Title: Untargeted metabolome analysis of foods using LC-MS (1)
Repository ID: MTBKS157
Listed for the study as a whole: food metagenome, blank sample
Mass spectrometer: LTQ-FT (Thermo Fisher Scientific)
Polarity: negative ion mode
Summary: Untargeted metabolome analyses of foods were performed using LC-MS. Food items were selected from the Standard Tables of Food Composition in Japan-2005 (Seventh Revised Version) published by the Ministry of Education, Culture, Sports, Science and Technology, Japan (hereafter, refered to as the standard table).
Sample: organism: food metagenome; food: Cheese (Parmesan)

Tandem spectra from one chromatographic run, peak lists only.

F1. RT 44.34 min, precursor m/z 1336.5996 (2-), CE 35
m/z:
1182.4425 1191.0815 1314.6741
Abundance:
12 100 6

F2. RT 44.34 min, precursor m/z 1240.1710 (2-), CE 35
m/z:
1032.4644 1067.3699 1170.7178 1171.7437 1182.9589 1207.5073 1208.2891 1209.4009 1210.4213 1213.9558 1216.5066 1217.3068 1219.4495 1220.2090 1223.0111 1223.6694 1225.1849 1225.9866
Abundance:
61 51 36 22 15 25 28 24 25 17 100 38 29 14 80 28 37 59

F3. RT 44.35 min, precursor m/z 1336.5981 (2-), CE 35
m/z:
1182.4060 1191.0566 1314.6522 1934.8324
Abundance:
14 100 6 18

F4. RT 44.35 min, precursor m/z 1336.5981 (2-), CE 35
m/z:
1182.5128 1183.1407 1191.4492 1315.2173
Abundance:
6 6 100 4

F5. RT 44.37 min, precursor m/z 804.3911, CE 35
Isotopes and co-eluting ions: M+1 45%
m/z:
245.1954 487.3835 488.3597 542.5269 543.4031 560.5620 561.3990 562.3647 658.4335 675.4047 676.4392 677.5207 743.4501 761.5434 787.4145 788.4607
Abundance:
3 4 6 3 8 5 14 4 4 18 100 30 4 9 34 11

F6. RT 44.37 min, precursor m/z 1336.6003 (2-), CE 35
m/z:
1182.4395 1191.1121 1314.6145
Abundance:
12 100 5

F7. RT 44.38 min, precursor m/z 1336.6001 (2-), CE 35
m/z:
1182.5553 1183.1714 1191.3311 1314.8831
Abundance:
10 4 100 6

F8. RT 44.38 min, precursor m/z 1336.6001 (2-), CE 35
m/z:
1182.4730 1191.0510 1305.8132 1314.5996
Abundance:
17 100 7 7

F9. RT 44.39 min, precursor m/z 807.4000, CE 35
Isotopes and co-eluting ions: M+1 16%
m/z:
488.3303 489.3992 544.3657 560.3311 561.3984 562.4301 563.3914 659.4949 675.4246 676.5729 677.4688 678.4952 744.5672 745.5540 762.5876 788.4095 789.5096
Abundance:
5 6 6 8 10 16 4 4 11 37 100 30 5 4 8 35 12

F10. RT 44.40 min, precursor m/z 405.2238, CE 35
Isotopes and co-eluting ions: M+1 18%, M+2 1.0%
m/z:
202.0427
Abundance:
100

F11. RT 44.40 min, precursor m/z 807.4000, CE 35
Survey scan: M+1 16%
m/z:
488.3397 489.2521 544.4321 560.6117 561.4664 562.3774 659.5270 675.5299 676.4443 677.4670 678.3726 744.4304 762.4992 788.4086 789.4625
Abundance:
4 3 7 5 5 13 4 9 27 100 29 7 7 40 9

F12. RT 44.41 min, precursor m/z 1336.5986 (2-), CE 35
m/z:
1182.4286 1191.1002 1314.6072
Abundance:
15 100 6

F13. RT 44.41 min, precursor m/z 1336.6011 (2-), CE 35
m/z:
1182.4763 1183.1318 1191.4136 1314.9399
Abundance:
7 5 100 4

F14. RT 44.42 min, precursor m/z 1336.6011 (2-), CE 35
m/z:
1182.4578 1191.0608 1314.6001
Abundance:
12 100 5

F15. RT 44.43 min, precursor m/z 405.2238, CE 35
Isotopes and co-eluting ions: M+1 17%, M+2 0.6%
m/z:
202.0886
Abundance:
100

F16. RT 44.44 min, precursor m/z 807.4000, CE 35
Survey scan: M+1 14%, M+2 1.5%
m/z:
488.4551 489.4016 543.4265 544.5113 560.3978 561.3934 562.4178 659.4276 675.6956 676.4532 677.4852 678.4734 744.4593 745.6608 762.4420 763.5148 788.4211 789.4706
Abundance:
5 5 4 5 4 9 16 3 11 28 100 28 5 3 7 3 36 13

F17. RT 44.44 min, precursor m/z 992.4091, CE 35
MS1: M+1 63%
m/z:
713.1750 740.2690 761.2816 783.4347 829.1301 878.5449 885.6671 904.8325 939.3275 947.1976 948.6958 973.1799 974.3412
Abundance:
23 18 19 16 16 54 22 11 73 34 100 12 17

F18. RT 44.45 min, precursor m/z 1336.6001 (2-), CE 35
m/z:
1182.9686 1191.6331 1315.2964
Abundance:
11 100 5

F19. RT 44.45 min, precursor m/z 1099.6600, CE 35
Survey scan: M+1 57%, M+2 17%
m/z:
938.4951 944.8268 953.3599 954.2240 966.7592 1032.4707 1077.2058
Abundance:
3 3 100 6 4 4 14

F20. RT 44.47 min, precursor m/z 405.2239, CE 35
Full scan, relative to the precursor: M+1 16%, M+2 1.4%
m/z:
202.0541
Abundance:
100

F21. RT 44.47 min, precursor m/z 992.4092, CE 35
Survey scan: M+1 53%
m/z:
434.8713 514.6172 639.6475 671.0767 717.3004 777.5239 780.5366 799.7323 860.0553 862.6635 866.6536 947.4314 955.3555 962.6493 973.6556 974.6116
Abundance:
12 23 12 45 43 51 34 22 96 28 62 20 8 43 30 100

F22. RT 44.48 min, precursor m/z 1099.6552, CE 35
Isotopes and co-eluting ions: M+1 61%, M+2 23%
m/z:
944.3857 953.2914 953.9673 1076.9941
Abundance:
6 100 10 26

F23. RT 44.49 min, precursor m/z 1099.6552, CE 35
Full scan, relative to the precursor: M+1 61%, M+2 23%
m/z:
802.7810 804.4996 870.3566 949.6583 953.5754 954.7733 985.7581 1033.8750 1043.1338 1056.7704 1075.9712 1078.4061
Abundance:
3 3 6 4 82 100 8 5 6 17 21 7

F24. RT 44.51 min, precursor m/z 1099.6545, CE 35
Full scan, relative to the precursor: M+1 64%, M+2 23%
m/z:
895.9783 938.6085 952.5345 953.3663 954.0800 1019.4766 1032.7056 1068.2245 1075.2445 1076.9490 1077.6544
Abundance:
6 4 17 100 12 5 3 3 3 13 7

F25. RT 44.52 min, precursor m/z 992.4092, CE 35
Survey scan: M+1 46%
m/z:
368.2449 470.5455 511.4471 527.7607 608.0789 642.8821 747.7092 763.3923 768.7729 772.5011 864.3667 931.3059 950.9546 961.3115 970.0261 973.3011 974.2305 975.1133
Abundance:
30 14 29 29 24 27 45 48 26 33 27 40 27 100 13 68 76 22

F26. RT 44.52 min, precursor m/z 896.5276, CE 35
m/z:
308.3107 326.2385 357.3066 439.3087 456.4474 552.3752 570.3552 586.5640 683.5461 721.5282 747.6114 765.5787 779.5888 854.6395 872.4065 879.0335 879.6802
Abundance:
6 5 5 67 15 32 78 5 50 5 31 18 4 87 3 17 100

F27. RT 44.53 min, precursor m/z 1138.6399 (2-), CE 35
m/z:
699.6351 785.8276 844.3801 878.4248 991.1362 1016.1111 1023.8435 1024.8438 1031.1458 1097.8348 1121.9628 1258.7670 1500.9186 1918.5251 1968.7990 1983.4900 1993.9431 1997.5803
Abundance:
23 30 20 20 15 38 24 16 17 18 37 28 23 18 26 26 100 20

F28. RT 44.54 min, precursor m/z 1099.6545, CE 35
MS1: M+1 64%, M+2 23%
m/z:
852.5270 920.6595 927.1464 953.8986 954.6942 1034.1357 1064.6348 1078.2417 1082.2405 1085.2761
Abundance:
8 17 14 96 100 44 9 7 53 13

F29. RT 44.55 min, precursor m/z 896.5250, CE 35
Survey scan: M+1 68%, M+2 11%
m/z:
308.2997 438.8503 439.5397 456.3571 471.4262 538.5543 552.3810 569.3248 570.3432 586.4244 669.5062 683.4706 721.5910 747.6362 765.5669 779.3970 854.5155 879.4676
Abundance:
4 18 45 8 4 4 29 5 64 3 5 44 6 32 19 5 74 100

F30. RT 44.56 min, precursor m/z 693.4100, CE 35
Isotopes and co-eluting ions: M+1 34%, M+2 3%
m/z:
242.1574 285.2197 467.3542 607.5966 649.5071 651.4959 676.4500
Abundance:
8 6 3 3 4 27 100

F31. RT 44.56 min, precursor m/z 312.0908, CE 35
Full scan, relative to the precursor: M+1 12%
m/z:
148.0499 157.9938 159.9688 163.0382 202.0775 220.1232 221.0292 246.0751 250.1277 264.1128 268.1448 294.1716
Abundance:
7 5 16 12 25 28 14 5 100 93 25 4

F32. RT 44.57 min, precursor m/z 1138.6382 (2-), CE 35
m/z:
341.1954 385.1989 508.4689 673.4122 818.5000 886.6509 910.2694 932.0007 934.0544 963.6509 1006.6455 1023.8148 1048.4243 1093.8021 1116.5054 1120.5886 1986.2198 1996.1603
Abundance:
18 29 29 27 27 30 27 33 38 28 27 22 24 37 30 100 33 22

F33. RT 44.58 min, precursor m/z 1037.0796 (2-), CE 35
m/z:
808.8053 865.6935 878.0090 879.5328 886.7384 900.7197 912.9182 915.2650 921.7675 930.2117 939.2615 1001.4178 1013.3374 1016.0144 1016.6909 1019.7081 1022.3027 1176.5615
Abundance:
6 6 9 32 91 7 14 24 42 13 15 6 64 14 7 7 100 9

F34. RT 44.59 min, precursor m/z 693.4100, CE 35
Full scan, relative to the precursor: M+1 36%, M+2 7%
m/z:
242.2384 285.2675 467.4464 649.6873 651.4970 676.4473
Abundance:
11 6 3 4 28 100

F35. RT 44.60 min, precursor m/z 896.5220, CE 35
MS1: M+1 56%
m/z:
308.1472 439.3633 456.3766 471.5237 538.4538 552.4016 569.5298 570.4119 669.5395 683.5571 721.5137 747.5410 765.5560 779.4887 854.6583 873.7008 878.5825 879.6870
Abundance:
7 69 9 8 5 29 7 74 8 49 7 71 42 5 76 14 7 100

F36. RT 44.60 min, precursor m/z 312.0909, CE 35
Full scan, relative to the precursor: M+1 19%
m/z:
148.0454 160.0119 162.9785 202.1463 220.0975 221.1129 246.0499 250.1204 264.0852 268.0897 294.1410
Abundance:
8 16 10 26 26 12 7 100 88 24 4

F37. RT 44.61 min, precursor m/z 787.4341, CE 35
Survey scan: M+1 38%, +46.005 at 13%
m/z:
290.1351 303.2252 307.1819 347.1416 439.3569 443.3131 444.3058 461.2927 496.4378 556.3952 574.3370 656.4791 769.5350 770.4908
Abundance:
19 3 4 5 40 75 16 100 28 3 3 6 3 17

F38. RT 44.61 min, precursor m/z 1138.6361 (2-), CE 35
m/z:
608.5517 755.3151 780.8260 1006.6208 1023.8372 1040.0981 1065.6003 1096.5464 1097.9619 1116.8418 1120.6292 1121.7415 1236.9174 1357.8735 1682.1594 1906.4301 1934.8469 1956.6178
Abundance:
40 34 35 81 66 53 19 18 61 35 38 100 38 29 22 21 66 19

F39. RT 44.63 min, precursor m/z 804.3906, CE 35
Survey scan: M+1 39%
m/z:
245.2242 487.3141 542.4045 560.4121 675.4163 742.4705 760.4799 786.4534
Abundance:
4 6 8 16 100 5 6 25

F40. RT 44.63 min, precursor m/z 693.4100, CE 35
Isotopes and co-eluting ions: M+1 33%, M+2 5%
m/z:
242.1906 285.1830 467.3502 607.5114 649.7054 651.4865 676.4518
Abundance:
7 6 3 4 3 23 100

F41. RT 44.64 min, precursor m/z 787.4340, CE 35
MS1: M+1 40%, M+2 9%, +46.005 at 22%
m/z:
290.2584 307.2314 347.2064 439.3686 443.3160 444.3911 461.2875 496.4053 612.4760 656.4484 752.5464 769.5329 770.6126
Abundance:
16 4 5 33 74 13 100 22 3 6 3 3 19

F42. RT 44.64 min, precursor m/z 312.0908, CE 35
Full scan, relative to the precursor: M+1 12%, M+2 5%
m/z:
148.0469 158.0341 160.0334 162.9874 202.1603 220.0656 221.1029 246.1440 250.0957 264.0895 268.1108 294.1219
Abundance:
9 4 18 12 28 27 15 5 100 96 26 7

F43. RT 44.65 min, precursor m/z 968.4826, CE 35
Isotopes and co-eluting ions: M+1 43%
m/z:
624.3215 642.2726 946.6213 950.4683
Abundance:
11 6 5 100

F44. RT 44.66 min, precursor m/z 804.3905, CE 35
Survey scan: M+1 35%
m/z:
245.1827 487.3959 542.4714 560.2965 675.4156 742.3976 760.4811 786.4952
Abundance:
4 6 11 18 100 4 6 28

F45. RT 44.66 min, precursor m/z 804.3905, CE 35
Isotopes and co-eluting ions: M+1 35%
m/z:
245.1911 487.3218 542.2839 560.3606 561.4893 675.4412 676.4988 742.4297 760.4501 786.4151 787.3970
Abundance:
4 8 6 16 5 100 34 5 6 27 8

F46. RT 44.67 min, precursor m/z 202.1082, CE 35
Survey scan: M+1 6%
m/z:
113.9433 130.0131 140.1300 158.0184 184.0836
Abundance:
11 40 7 100 6

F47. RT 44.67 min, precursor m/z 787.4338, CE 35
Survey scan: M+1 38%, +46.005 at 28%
m/z:
290.1965 307.2871 347.2665 439.3693 443.3143 444.3438 461.3173 496.4796 574.4222 612.4084 656.2779 770.5208
Abundance:
18 5 5 41 84 14 100 23 4 4 8 17

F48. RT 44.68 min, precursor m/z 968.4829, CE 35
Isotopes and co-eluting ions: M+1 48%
m/z:
624.3493 642.4813 946.7097 950.4864
Abundance:
14 6 4 100

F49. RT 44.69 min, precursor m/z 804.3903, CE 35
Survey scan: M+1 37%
m/z:
245.1289 487.3804 542.4773 560.5065 657.5023 675.4483 742.5956 760.5535 786.4850
Abundance:
4 6 7 15 3 100 5 8 24

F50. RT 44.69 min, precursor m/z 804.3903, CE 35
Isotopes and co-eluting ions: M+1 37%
m/z:
245.1231 487.3860 542.3319 560.3890 561.4441 675.4101 676.4116 742.5427 743.5393 760.5041 761.5170 786.3874 787.3844
Abundance:
5 6 7 14 5 100 30 6 3 6 4 29 10

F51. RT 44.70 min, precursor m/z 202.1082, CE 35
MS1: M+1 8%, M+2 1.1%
m/z:
113.9854 129.9962 140.1044 158.0312 184.0795
Abundance:
9 41 6 100 4

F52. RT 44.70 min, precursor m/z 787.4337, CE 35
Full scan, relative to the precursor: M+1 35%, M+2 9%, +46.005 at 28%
m/z:
290.1812 307.1665 347.3387 439.3868 440.3878 443.3101 444.3033 461.3218 462.2892 496.3810 497.4623 574.3984 612.5076 656.4442 770.5220 771.5428
Abundance:
19 4 6 35 7 75 29 100 22 23 4 4 4 8 18 7

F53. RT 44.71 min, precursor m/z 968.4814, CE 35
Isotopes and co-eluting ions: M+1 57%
m/z:
624.4070 642.4453 950.4370
Abundance:
11 6 100

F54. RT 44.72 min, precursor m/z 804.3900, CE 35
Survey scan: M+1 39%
m/z:
245.2490 487.3521 542.3734 560.3120 561.3702 657.4058 675.4184 676.4304 742.3546 760.4631 786.4236 787.4580
Abundance:
5 8 9 18 6 4 100 39 6 6 29 12

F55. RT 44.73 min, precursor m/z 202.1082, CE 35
m/z:
114.0179 129.9754 140.0970 158.0763 184.0697
Abundance:
8 39 8 100 6

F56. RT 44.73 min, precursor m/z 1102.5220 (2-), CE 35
m/z:
493.2727 673.3225 916.4928 980.7358 1016.7490 1038.2944 1039.1383 1071.8101 1080.8564 1833.8044 1834.8163 1914.8063 1915.8287 1961.7357 1964.5472
Abundance:
3 7 5 4 3 100 7 4 19 4 3 9 8 4 4

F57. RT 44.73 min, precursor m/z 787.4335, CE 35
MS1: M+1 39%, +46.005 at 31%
m/z:
290.2294 307.2367 347.2490 439.4058 440.3784 443.2858 444.3420 445.3665 461.2855 462.3521 496.3934 497.4481 557.4510 612.4459 656.3859 769.6961 770.5370 771.5912
Abundance:
20 4 5 38 10 72 37 4 100 28 20 8 4 4 8 4 15 7

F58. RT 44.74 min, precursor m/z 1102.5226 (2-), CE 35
m/z:
493.3307 673.3514 1015.9731 1038.1798 1063.6599 1080.6075 1081.2236 1287.6353 1531.6420 1786.7301 1833.8661 1834.9255 1914.8893 1915.9865 1961.8192
Abundance:
5 7 4 100 4 11 3 3 5 3 7 3 22 4 4

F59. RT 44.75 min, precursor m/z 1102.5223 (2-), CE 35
m/z:
673.3715 980.9070 1038.3306 1071.8953 1080.8616 1531.6818 1785.8365 1833.7579 1834.8464 1914.8196 1915.8785
Abundance:
4 4 100 4 10 4 4 4 3 8 13

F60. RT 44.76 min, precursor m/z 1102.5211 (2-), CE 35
m/z:
493.3315 673.3137 916.6221 1038.1864 1063.6133 1071.8289 1080.5471 1081.2141 1531.9335 1833.7374 1914.8309 1915.8601 1953.0741 1961.8655
Abundance:
3 9 4 100 3 4 23 4 4 7 19 8 10 5

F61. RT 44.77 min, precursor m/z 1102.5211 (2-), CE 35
m/z:
673.1865 1038.3147 1039.1096 1071.9392 1080.8260 1081.6227 1531.6216 1834.0341 1914.9857 1915.9879 1917.0139 1962.8969
Abundance:
6 100 27 5 21 6 3 6 12 9 6 3

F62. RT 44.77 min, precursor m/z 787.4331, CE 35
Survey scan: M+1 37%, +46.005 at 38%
m/z:
290.1205 303.2343 307.2606 347.1418 439.3962 440.4448 443.3068 444.2956 445.3469 461.3025 462.3655 496.3632 497.4531 574.3874 624.5561 656.3566 770.5046 771.5557
Abundance:
16 3 5 5 35 8 78 36 4 100 24 23 7 6 3 8 13 8

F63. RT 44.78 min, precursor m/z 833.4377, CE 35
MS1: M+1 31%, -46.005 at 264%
m/z:
238.0220 257.9200 338.2812 356.1678 369.2108 462.5095 463.4427 531.5450 575.4847 591.5341 658.4440 663.4624 686.6580 687.6681 702.5753 720.4405 771.5038 815.5264
Abundance:
6 12 5 5 61 8 7 6 13 6 14 6 4 4 100 4 8 49

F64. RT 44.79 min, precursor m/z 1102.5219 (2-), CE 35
m/z:
493.2389 673.3130 916.4813 1016.4758 1038.2592 1039.2532 1072.0261 1080.7979 1785.8400 1833.7463 1834.6488 1914.9022 1915.8492 1961.8879
Abundance:
4 5 6 4 100 6 5 32 3 6 5 10 12 5

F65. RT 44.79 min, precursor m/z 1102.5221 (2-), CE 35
m/z:
493.3165 673.3755 916.5195 1016.2251 1038.1841 1063.5923 1080.5594 1531.7426 1833.7526 1870.9119 1914.8362 1915.7980 1961.8658 1982.7404
Abundance:
5 9 4 3 100 3 19 4 10 3 17 5 4 10

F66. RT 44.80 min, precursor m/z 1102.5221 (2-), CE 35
m/z:
493.3586 673.3361 916.5466 1038.3771 1039.1396 1080.3313 1081.1941 1786.7771 1833.7721 1834.7128 1914.7064 1915.9860 1916.9681 1944.9855
Abundance:
3 6 4 100 24 5 17 3 4 6 6 8 5 6

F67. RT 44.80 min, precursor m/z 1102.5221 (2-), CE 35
m/z:
493.1768 673.2979 980.9467 981.8304 1038.5352 1039.2426 1072.0779 1081.3153 1082.2776 1533.7141 1834.7233 1835.9192 1914.9598 1915.9835 1916.9417 1917.9000 1962.8763 1963.8431
Abundance:
5 9 5 6 100 89 6 37 6 4 11 7 5 22 13 5 7 5

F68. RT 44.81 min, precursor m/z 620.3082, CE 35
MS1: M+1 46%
m/z:
278.2385 279.1589 358.1356 461.3281 487.4289 505.3048 575.4656
Abundance:
8 5 7 9 8 100 7

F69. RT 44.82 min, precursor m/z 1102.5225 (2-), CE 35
m/z:
673.2629 916.6936 980.7556 1038.3232 1039.0815 1063.5731 1080.5596 1081.2734 1833.8317 1834.8009 1914.8685 1915.8375 1916.9296 1961.9091
Abundance:
10 3 3 100 28 4 9 13 4 4 7 6 5 3

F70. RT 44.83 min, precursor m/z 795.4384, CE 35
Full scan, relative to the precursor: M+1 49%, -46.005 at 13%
m/z:
240.2292 242.1534 260.2183 309.1867 312.2749 356.1357 439.3198 440.3242 456.3619 484.2146 508.4741 552.2534 555.4067 599.5595 680.4427 751.6193
Abundance:
5 21 16 19 7 6 5 15 75 10 100 55 11 17 58 4

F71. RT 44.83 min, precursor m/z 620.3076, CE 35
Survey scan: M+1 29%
m/z:
278.1575 279.2540 358.3014 461.3217 487.3792 505.3058 575.4496 576.4078
Abundance:
8 6 5 6 8 100 5 3

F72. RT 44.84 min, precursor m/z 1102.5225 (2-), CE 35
m/z:
673.3176 674.3190 916.6389 917.5807 1038.5608 1039.2717 1059.4574 1072.3140 1081.0605 1081.8401 1833.8044 1834.7941 1835.9543 1914.8593 1915.8934 1916.8597 1917.8494 1962.8495
Abundance:
8 4 4 5 100 84 4 5 16 14 3 9 5 3 22 12 6 7

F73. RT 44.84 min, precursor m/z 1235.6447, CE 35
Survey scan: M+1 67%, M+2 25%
m/z:
460.2955 559.3761 656.3691 674.4235 900.6125 918.5588 1089.6719 1173.6611 1217.5872
Abundance:
3 21 4 12 5 11 6 4 100

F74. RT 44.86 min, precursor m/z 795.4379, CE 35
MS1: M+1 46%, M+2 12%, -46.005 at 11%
m/z:
242.0845 259.8710 260.7449 309.2444 312.3506 356.2277 440.4512 456.3590 484.3192 508.4684 552.3699 555.6469 570.5887 581.6120 599.4959 680.3283 721.2374 774.1769
Abundance:
8 14 18 22 10 14 15 79 10 100 56 8 13 5 27 45 6 11
